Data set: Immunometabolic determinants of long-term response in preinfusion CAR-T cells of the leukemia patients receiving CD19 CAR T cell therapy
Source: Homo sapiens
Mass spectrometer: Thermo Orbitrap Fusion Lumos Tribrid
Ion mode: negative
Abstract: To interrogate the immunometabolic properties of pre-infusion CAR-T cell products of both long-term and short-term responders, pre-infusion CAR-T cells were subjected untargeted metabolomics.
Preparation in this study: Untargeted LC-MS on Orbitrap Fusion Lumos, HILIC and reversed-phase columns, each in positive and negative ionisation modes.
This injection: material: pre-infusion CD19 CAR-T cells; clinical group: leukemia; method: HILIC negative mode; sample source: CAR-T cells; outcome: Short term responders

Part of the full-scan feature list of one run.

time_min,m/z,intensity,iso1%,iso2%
1.03,151.071,1.3e5,-,-
1.03,270.207,1.3e5,-,-
1.03,742.540,1.1e5,-,-
1.03,774.542,1.1e5,-,-
1.03,180.878,1.0e5,-,-
1.03,772.528,9.7e4,-,-
1.03,155.874,9.1e4,-,-
1.03,744.556,8.9e4,-,-
1.03,235.147,7.1e4,-,-
1.03,228.980,6.8e4,-,-
1.03,142.041,5.9e4,-,-
1.03,776.559,5.7e4,-,-
1.03,87.045,5.5e4,-,-
1.03,159.103,5.2e4,-,-
1.03,716.524,4.3e4,-,-
1.03,130.059,3.6e4,-,-
1.04,131.071,7.4e4,-,-
1.04,145.087,6.0e4,-,-
1.04,217.012,4.1e4,-,-
1.04,186.113,4.1e4,-,-
1.05,116.035,1.1e5,-,-
1.05,199.036,4.8e4,-,-
1.05,708.447,3.6e4,-,-
1.05,105.038,3.3e4,-,-
1.05,169.051,3.0e4,-,-
1.06,114.020,1.8e5,-,-
1.06,117.056,1.0e5,-,-
1.06,201.686,1.0e5,-,-
1.06,142.020,3.6e4,-,-
1.07,154.099,1.4e5,-,-
1.07,127.015,1.3e5,-,-
1.07,113.024,1.2e5,-,-
1.07,171.078,5.7e4,-,-
1.07,687.545,5.3e4,-,-
1.07,156.030,3.7e4,-,-
1.07,127.051,3.3e4,-,-
1.07,416.022,3.0e4,-,-
1.07,167.036,3.0e4,-,-
1.07,733.551,2.8e4,-,-
1.07,271.962,2.7e4,-,-
1.08,761.583,3.1e5,51,17
1.08,202.475,8.5e4,-,-
1.08,153.869,6.8e4,-,-
1.08,155.866,4.9e4,-,-
1.08,153.031,4.8e4,-,-
1.08,140.035,4.5e4,-,-
1.08,297.959,3.2e4,-,-
1.08,74.025,3.0e4,-,-
1.08,72.009,3.0e4,-,-
1.09,268.963,1.1e5,-,-
1.09,149.024,7.9e4,-,-
1.09,202.045,6.9e4,-,-
1.09,348.974,6.2e4,-,-
1.09,110.025,4.6e4,-,-
1.09,286.956,4.5e4,-,-
1.09,143.108,3.5e4,-,-
1.09,260.997,3.3e4,-,-
1.09,327.191,3.3e4,-,-
1.09,259.999,3.0e4,-,-
1.10,93.009,3.0e5,-,-
1.10,95.025,2.0e5,-,-
1.10,94.972,1.1e5,-,-
1.10,120.057,7.5e4,-,-
1.10,115.015,6.9e4,-,-
1.10,123.009,5.3e4,-,-
1.10,139.999,3.1e4,-,-
1.11,116.934,1.5e5,-,-
1.11,178.292,5.8e4,-,-
1.11,168.030,3.5e4,-,-
1.11,147.030,2.6e4,-,-
1.12,136.892,1.8e5,-,-
1.12,102.020,1.0e5,-,-
1.12,202.049,9.6e4,-,-
1.12,141.031,8.1e4,-,-
1.12,96.009,7.6e4,-,-
1.12,200.859,6.1e4,-,-
1.12,143.036,6.1e4,-,-
1.12,109.041,5.6e4,-,-
1.12,202.472,5.2e4,-,-
1.12,119.025,4.8e4,-,-
1.13,263.950,2.1e5,-,-
1.13,142.944,1.4e5,-,-
1.13,135.895,6.4e4,-,-
1.13,124.040,4.9e4,-,-
1.13,156.991,4.5e4,-,-
1.13,230.870,2.8e4,-,-
1.14,133.992,1.2e5,-,-
1.14,212.911,7.5e4,-,-
1.14,123.020,5.1e4,-,-
1.14,162.042,3.9e4,-,-
1.14,187.061,3.8e4,-,-
1.14,130.929,3.3e4,-,-
1.14,197.808,3.2e4,-,-
1.14,168.067,3.0e4,-,-
1.14,280.945,3.0e4,-,-
1.14,163.025,2.8e4,-,-
1.14,289.087,1.5e5,-,-
1.14,137.024,1.4e5,-,-
1.14,202.057,1.1e5,-,-
1.14,312.823,9.4e4,-,-
